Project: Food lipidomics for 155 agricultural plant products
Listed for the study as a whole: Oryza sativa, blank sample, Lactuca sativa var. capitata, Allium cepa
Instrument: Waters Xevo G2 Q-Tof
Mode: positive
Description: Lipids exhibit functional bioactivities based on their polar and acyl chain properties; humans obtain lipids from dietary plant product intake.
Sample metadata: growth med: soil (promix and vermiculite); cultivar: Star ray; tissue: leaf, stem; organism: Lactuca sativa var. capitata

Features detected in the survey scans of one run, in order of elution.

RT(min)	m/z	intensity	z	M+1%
9.84	171.150	3.6e2	-	-
9.84	217.116	3.6e2	-	-
9.84	649.693	3.5e2	-	-
9.84	129.104	3.0e2	-	-
9.84	808.813	1.4e3	-	-
9.84	188.958	1.0e3	-	-
9.84	712.492	7.2e2	-	-
9.84	695.458	3.4e2	-	-
9.84	756.556	3.4e2	-	-
9.85	714.502	1.2e3	-	-
9.85	149.025	7.7e2	-	-
9.85	445.367	3.5e2	-	-
9.85	850.856	3.0e2	-	-
9.85	872.577	9.7e2	1	59
9.85	167.034	3.8e2	-	-
9.86	713.470	5.8e2	-	-
9.86	149.932	1.1e3	-	-
9.86	893.537	6.3e2	-	-
9.86	1428.977	3.5e2	-	-
9.87	791.787	9.4e2	1	32
9.87	894.554	6.5e2	-	-
9.87	809.803	5.9e2	-	-
9.87	695.441	4.1e2	-	-
9.87	279.157	3.7e2	-	-
9.87	744.999	3.0e2	-	-
9.87	536.441	9.7e2	-	-
9.87	170.128	8.0e2	-	-
9.87	832.800	5.4e2	-	-
9.87	849.837	5.0e2	-	-
9.87	713.964	3.5e2	-	-
9.87	1489.042	3.2e2	-	-
9.87	744.018	3.2e2	-	-
9.88	690.496	8.0e2	-	-
9.88	715.498	6.6e2	-	-
9.88	932.870	5.1e2	1	67
9.88	894.521	4.8e2	-	-
9.88	807.781	3.0e2	-	-
9.88	190.959	8.2e2	-	-
9.88	719.450	4.4e2	-	-
9.88	1022.899	4.2e2	-	-
9.88	692.523	3.0e2	-	-
9.88	872.567	8.8e2	-	-
9.88	782.564	5.0e2	-	-
9.89	712.478	8.6e2	-	-
9.89	932.860	6.3e2	1	54
9.89	758.571	5.2e2	-	-
9.89	1389.300	4.8e2	-	-
9.89	809.838	3.9e2	-	-
9.90	666.705	4.4e2	-	-
9.90	537.443	3.6e2	-	-
9.90	536.448	9.4e2	-	-
9.90	894.533	3.9e2	-	-
9.90	171.147	3.6e2	-	-
9.91	147.932	1.0e3	-	-
9.91	860.780	6.0e2	-	-
9.91	932.891	3.3e2	-	-
9.91	690.507	1.1e3	-	-
9.91	1021.861	5.4e2	1	100
9.91	911.848	4.8e2	-	-
9.92	391.285	1.3e3	1	42
9.92	934.876	5.2e2	-	-
9.92	907.527	4.3e2	-	-
9.92	947.672	3.9e2	-	-
9.92	758.594	3.5e2	-	-
9.92	866.832	3.3e2	-	-
9.93	169.136	5.3e2	-	-
9.93	688.495	5.6e2	-	-
9.93	758.581	4.2e2	-	-
9.93	183.152	3.9e2	-	-
9.93	910.841	3.9e2	-	-
9.93	691.522	3.1e2	-	-
9.94	695.461	5.6e2	-	-
9.94	691.506	5.4e2	-	-
9.94	893.553	5.4e2	-	-
9.94	714.495	1.1e3	-	-
9.94	899.830	6.7e2	-	-
9.94	947.661	4.4e2	-	-
9.95	171.140	6.4e2	-	-
9.95	911.834	4.5e2	-	-
9.95	425.802	3.5e2	-	-
9.95	900.847	5.9e2	-	-
9.95	397.376	5.4e2	-	-
9.95	712.490	7.2e2	1	70
9.95	139.125	4.9e2	-	-
9.96	893.531	6.9e2	1	52
9.96	169.134	7.8e2	-	-
9.96	715.513	4.7e2	-	-
9.96	409.389	3.3e2	-	-
9.97	190.964	5.5e2	-	-
9.97	171.153	4.0e2	-	-
9.97	782.575	3.3e2	-	-
9.97	696.459	3.3e2	-	-
9.97	949.683	3.2e2	-	-
9.98	871.562	9.3e2	-	-
9.98	188.960	8.5e2	-	-
9.98	756.551	3.7e2	-	-
9.98	155.117	3.5e2	-	-
9.98	716.516	4.5e2	-	-
9.98	1178.036	4.1e2	-	-
9.98	535.430	3.5e2	-	-
9.98	338.345	3.5e2	-	-
9.98	169.139	3.0e2	-	-
9.99	536.437	8.1e2	-	-
9.99	167.032	4.2e2	-	-
9.99	691.516	4.0e2	-	-
9.99	892.514	5.5e2	-	-
10.00	712.491	8.6e2	-	-
10.00	695.452	7.1e2	-	-
10.00	450.354	4.6e2	-	-
10.01	183.153	3.9e2	-	-
10.01	697.483	3.0e2	-	-
10.01	884.857	7.6e2	-	-
10.01	129.104	4.1e2	-	-
10.02	871.584	1.2e3	1	76
10.02	894.547	5.5e2	-	-
10.02	691.495	3.7e2	-	-
10.02	796.776	3.7e2	-	-
10.02	188.958	1.3e3	-	-
10.02	190.959	6.6e2	-	-
10.02	391.286	1.1e3	1	40
10.02	884.845	7.7e2	-	-
10.02	758.558	5.4e2	-	-
10.03	690.710	4.6e2	1	50
10.03	780.544	3.1e2	-	-
10.03	149.022	5.9e2	-	-
10.03	717.435	3.4e2	-	-
10.04	575.502	4.3e2	-	-
10.04	846.789	3.1e2	-	-
10.04	712.510	4.7e2	-	-
10.04	777.795	3.8e2	-	-
10.04	125.111	3.1e2	-	-
10.05	129.100	3.3e2	-	-
10.05	846.813	3.1e2	-	-
10.05	111.091	3.6e2	-	-
10.05	545.512	3.2e2	-	-
10.05	1148.867	4.0e2	-	-
10.05	781.548	3.0e2	-	-
10.06	688.494	5.1e2	1	42
10.06	912.886	4.2e2	-	-
10.06	128.107	3.9e2	-	-
10.06	895.538	3.3e2	-	-
10.06	190.958	8.3e2	-	-
10.06	695.475	4.1e2	-	-
10.06	893.578	3.9e2	-	-
10.06	429.368	3.1e2	-	-
10.07	170.130	1.0e3	-	-
10.07	129.104	4.5e2	-	-
10.07	758.591	3.1e2	-	-
10.07	338.347	3.1e2	-	-
10.08	1149.872	8.0e2	-	-
10.08	149.024	7.8e2	-	-
10.08	893.516	6.0e2	-	-
10.08	207.164	3.6e2	-	-
10.08	911.836	6.9e2	-	-
10.08	759.581	3.0e2	-	-
10.09	171.151	4.0e2	-	-
10.10	690.513	9.5e2	-	-
10.10	984.903	8.9e2	1	35
10.10	1150.869	4.8e2	-	-
10.10	894.538	4.7e2	-	-
10.10	984.889	5.7e2	-	-
10.10	892.528	3.3e2	-	-
10.10	758.565	5.2e2	-	-
10.10	697.489	3.9e2	-	-
10.10	149.021	3.6e2	-	-
10.10	719.457	3.0e2	-	-
10.11	714.499	1.0e3	-	-
10.11	537.436	3.8e2	-	-
10.11	985.863	3.3e2	-	-
10.11	910.825	8.2e2	1	47
10.11	1147.889	5.5e2	-	-
10.11	167.036	4.5e2	-	-
10.11	171.148	4.2e2	-	-
10.11	697.472	3.0e2	-	-
10.12	149.931	1.2e3	-	-
10.12	445.371	3.2e2	-	-
10.12	710.465	3.0e2	-	-
10.12	279.163	9.5e2	-	-
10.13	712.500	7.2e2	1	45
10.13	169.133	4.2e2	-	-
10.13	715.491	4.9e2	-	-
10.13	691.515	3.8e2	1	41
10.13	758.586	3.5e2	-	-
10.13	149.025	7.0e2	-	-
10.14	884.846	9.7e2	-	-
10.14	886.842	4.5e2	-	-
10.14	392.285	5.3e2	-	-
10.14	716.510	3.1e2	-	-
10.14	985.898	3.0e2	-	-
10.15	884.834	1.2e3	-	-
10.15	536.422	6.0e2	-	-
10.16	714.505	8.6e2	-	-
10.16	697.466	3.1e2	-	-
10.16	149.029	5.3e2	-	-
10.16	1321.250	4.3e2	-	-
10.16	894.533	4.1e2	-	-
10.17	537.444	3.4e2	-	-
10.17	756.538	3.2e2	-	-
10.17	872.578	8.2e2	-	-
10.17	885.826	7.8e2	-	-
